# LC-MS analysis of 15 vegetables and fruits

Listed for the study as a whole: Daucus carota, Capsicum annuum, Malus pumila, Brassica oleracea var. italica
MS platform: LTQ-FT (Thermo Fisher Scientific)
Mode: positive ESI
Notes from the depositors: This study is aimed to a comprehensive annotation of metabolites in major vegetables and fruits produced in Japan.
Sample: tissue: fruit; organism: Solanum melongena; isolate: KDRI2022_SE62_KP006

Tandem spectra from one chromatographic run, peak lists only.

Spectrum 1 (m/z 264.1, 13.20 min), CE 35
	[174.0, 46]
	[200.0, 140]
	[228.0, 136]
	[246.0, 999]

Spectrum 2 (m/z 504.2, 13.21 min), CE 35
	[162.0, 999]
	[163.0, 780]
	[289.2, 43]
	[390.2, 37]
	[469.0, 80]
	[487.2, 33]
	[488.1, 51]

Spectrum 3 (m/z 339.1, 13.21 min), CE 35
	[110.1, 38]
	[111.9, 69]
	[116.0, 76]
	[140.8, 68]
	[144.9, 36]
	[159.0, 999]
	[173.0, 68]
	[177.0, 54]
	[199.3, 83]
	[203.9, 48]
	[223.3, 77]
	[227.1, 41]
	[240.3, 74]
	[241.2, 203]
	[251.2, 66]
	[258.2, 337]
	[264.4, 96]
	[273.2, 44]
	[275.0, 205]
	[281.1, 43]
	[282.2, 69]
	[293.0, 62]
	[303.3, 152]
	[316.3, 68]
	[318.6, 253]
	[320.8, 877]
	[321.6, 72]
	[326.9, 153]

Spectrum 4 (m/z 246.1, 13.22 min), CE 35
	[174.0, 999]
	[228.0, 253]

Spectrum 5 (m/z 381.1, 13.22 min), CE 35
	[201.0, 725]
	[201.9, 743]
	[214.3, 74]
	[218.9, 502]
	[219.9, 999]
	[292.0, 73]
	[302.6, 86]
	[308.3, 33]
	[309.3, 35]
	[321.9, 78]
	[364.3, 123]

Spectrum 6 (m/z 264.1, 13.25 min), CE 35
	[174.0, 38]
	[200.0, 119]
	[218.0, 37]
	[228.0, 125]
	[245.9, 999]

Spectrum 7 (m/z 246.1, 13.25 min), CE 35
	[174.0, 999]
	[228.1, 242]

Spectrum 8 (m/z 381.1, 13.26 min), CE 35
	[200.9, 761]
	[202.0, 986]
	[214.1, 114]
	[219.0, 999]
	[220.0, 548]
	[308.2, 212]
	[364.2, 208]
	[365.4, 65]

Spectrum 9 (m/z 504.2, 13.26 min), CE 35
	[143.6, 56]
	[145.0, 39]
	[161.9, 999]
	[163.0, 346]
	[197.4, 31]
	[237.2, 35]
	[254.8, 48]
	[272.3, 36]
	[313.0, 95]
	[334.3, 56]
	[335.3, 39]
	[390.2, 71]
	[459.3, 48]
	[469.2, 40]
	[471.1, 43]
	[487.2, 80]

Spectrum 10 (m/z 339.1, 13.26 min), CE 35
	[115.2, 36]
	[116.0, 39]
	[159.0, 999]
	[162.6, 32]
	[230.5, 49]
	[258.1, 58]
	[258.8, 80]
	[263.8, 30]
	[296.1, 46]
	[297.4, 34]
	[304.3, 35]
	[320.2, 297]
	[321.1, 628]

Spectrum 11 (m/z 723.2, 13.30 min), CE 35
	[219.2, 887]
	[332.3, 446]
	[366.1, 206]
	[380.7, 999]
	[440.9, 725]
	[505.1, 466]
	[506.0, 165]
	[524.2, 152]
	[527.2, 187]
	[561.2, 921]
	[632.0, 522]
	[702.0, 446]
	[704.2, 285]

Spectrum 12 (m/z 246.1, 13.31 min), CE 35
	[173.9, 999]
	[227.9, 232]

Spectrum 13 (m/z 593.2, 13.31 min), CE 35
	[228.3, 30]
	[229.1, 42]
	[248.5, 61]
	[285.0, 999]
	[308.9, 246]
	[310.9, 273]
	[328.8, 167]
	[362.9, 55]
	[386.9, 42]
	[404.8, 128]
	[406.9, 38]
	[413.1, 67]
	[416.0, 38]
	[416.9, 103]
	[423.1, 45]
	[428.9, 47]
	[431.0, 33]
	[435.0, 39]
	[440.8, 201]
	[442.9, 256]
	[460.9, 875]
	[495.0, 105]
	[533.0, 36]
	[574.5, 83]
	[575.2, 69]

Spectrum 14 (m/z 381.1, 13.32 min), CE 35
	[201.0, 670]
	[202.1, 783]
	[206.3, 70]
	[214.4, 51]
	[219.0, 999]
	[220.1, 559]
	[309.8, 53]
	[339.5, 75]
	[341.5, 64]
	[353.4, 52]
	[364.2, 122]

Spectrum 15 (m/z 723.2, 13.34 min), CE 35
	[351.0, 532]
	[366.3, 431]
	[377.2, 245]
	[380.3, 674]
	[381.1, 242]
	[445.0, 197]
	[455.1, 407]
	[456.9, 182]
	[470.6, 702]
	[526.4, 384]
	[542.7, 290]
	[561.2, 550]
	[603.5, 197]
	[615.2, 976]
	[625.0, 173]
	[660.3, 913]
	[683.4, 837]
	[704.6, 999]

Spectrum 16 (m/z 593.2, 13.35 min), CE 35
	[230.6, 44]
	[249.0, 117]
	[264.7, 46]
	[273.2, 38]
	[280.9, 73]
	[284.9, 999]
	[308.9, 312]
	[310.4, 39]
	[311.1, 192]
	[328.9, 182]
	[368.7, 42]
	[381.1, 33]
	[387.0, 140]
	[393.1, 35]
	[400.9, 85]
	[404.9, 175]
	[413.1, 32]
	[417.1, 145]
	[423.0, 60]
	[441.0, 203]
	[443.0, 466]
	[447.1, 80]
	[460.8, 821]
	[495.0, 103]
	[503.0, 32]
	[574.8, 246]

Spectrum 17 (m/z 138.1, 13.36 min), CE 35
	[81.7, 476]
	[91.9, 515]
	[93.9, 999]
	[96.2, 720]
	[97.0, 456]
	[119.9, 323]

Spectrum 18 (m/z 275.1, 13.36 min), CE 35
	[94.0, 71]
	[137.9, 999]
	[151.9, 388]
	[199.0, 126]
	[200.1, 88]
	[231.0, 104]

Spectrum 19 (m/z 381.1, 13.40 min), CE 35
	[156.1, 82]
	[158.9, 150]
	[163.0, 48]
	[177.2, 71]
	[200.9, 999]
	[218.9, 927]
	[235.3, 71]
	[285.1, 133]
	[302.4, 36]
	[308.5, 46]
	[320.9, 38]
	[321.7, 96]
	[334.4, 35]
	[362.0, 62]

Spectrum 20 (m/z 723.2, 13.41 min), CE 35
	[262.1, 64]
	[379.9, 148]
	[381.2, 164]
	[526.6, 119]
	[529.5, 87]
	[531.2, 223]
	[532.2, 110]
	[542.6, 304]
	[560.1, 95]
	[560.9, 238]
	[574.4, 326]
	[705.4, 999]

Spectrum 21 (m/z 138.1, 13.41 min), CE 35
	[68.7, 136]
	[91.6, 584]
	[93.9, 999]
	[95.9, 136]
	[120.2, 245]

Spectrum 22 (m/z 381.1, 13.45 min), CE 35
	[201.0, 701]
	[219.0, 999]
	[240.3, 47]
	[253.1, 49]
	[285.3, 57]
	[302.2, 40]
	[335.0, 96]
	[362.2, 91]
	[364.1, 50]
	[371.2, 89]

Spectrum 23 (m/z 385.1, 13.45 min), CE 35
	[129.0, 43]
	[146.9, 123]
	[156.9, 34]
	[193.0, 999]
	[203.9, 155]
	[205.1, 79]
	[366.0, 50]
	[367.1, 41]

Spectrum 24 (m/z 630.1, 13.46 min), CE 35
	[348.0, 35]
	[394.0, 999]
	[438.0, 742]

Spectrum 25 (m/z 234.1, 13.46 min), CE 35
	[94.1, 38]
	[133.1, 57]
	[134.0, 34]
	[145.1, 58]
	[159.9, 36]
	[170.0, 48]
	[171.9, 31]
	[173.8, 106]
	[175.0, 63]
	[180.0, 204]
	[184.1, 32]
	[188.1, 116]
	[198.1, 313]
	[206.1, 140]
	[216.0, 999]
	[217.1, 56]
	[225.4, 36]
	[226.0, 41]

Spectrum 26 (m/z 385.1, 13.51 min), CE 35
	[138.9, 55]
	[146.8, 99]
	[156.9, 61]
	[192.9, 999]
	[204.0, 180]
	[205.0, 181]
	[366.2, 55]
	[367.2, 100]

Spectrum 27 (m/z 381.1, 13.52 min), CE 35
	[200.9, 811]
	[218.9, 999]
	[235.2, 108]
	[283.9, 59]
	[284.9, 102]
	[297.3, 37]
	[308.5, 44]
	[326.2, 85]
	[335.2, 47]
	[345.0, 44]
	[362.2, 40]
	[363.1, 116]
	[364.1, 148]

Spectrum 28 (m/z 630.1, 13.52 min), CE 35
	[394.1, 999]
	[438.0, 687]
	[463.2, 42]

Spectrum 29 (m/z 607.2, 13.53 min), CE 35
	[245.1, 580]
	[250.2, 60]
	[281.1, 77]
	[299.0, 74]
	[301.9, 38]
	[304.2, 37]
	[308.7, 329]
	[349.3, 49]
	[415.3, 282]
	[422.8, 111]
	[430.8, 81]
	[436.3, 50]
	[440.7, 312]
	[444.1, 208]
	[445.0, 999]
	[456.4, 196]
	[459.8, 58]
	[474.5, 180]
	[570.9, 172]
	[588.4, 235]
	[589.3, 54]

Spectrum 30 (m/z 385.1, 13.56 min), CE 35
	[128.9, 39]
	[137.9, 58]
	[139.0, 41]
	[146.8, 110]
	[156.9, 58]
	[185.9, 36]
	[192.9, 999]
	[204.0, 437]
	[205.0, 181]
	[222.0, 61]
	[366.1, 94]
	[367.2, 113]
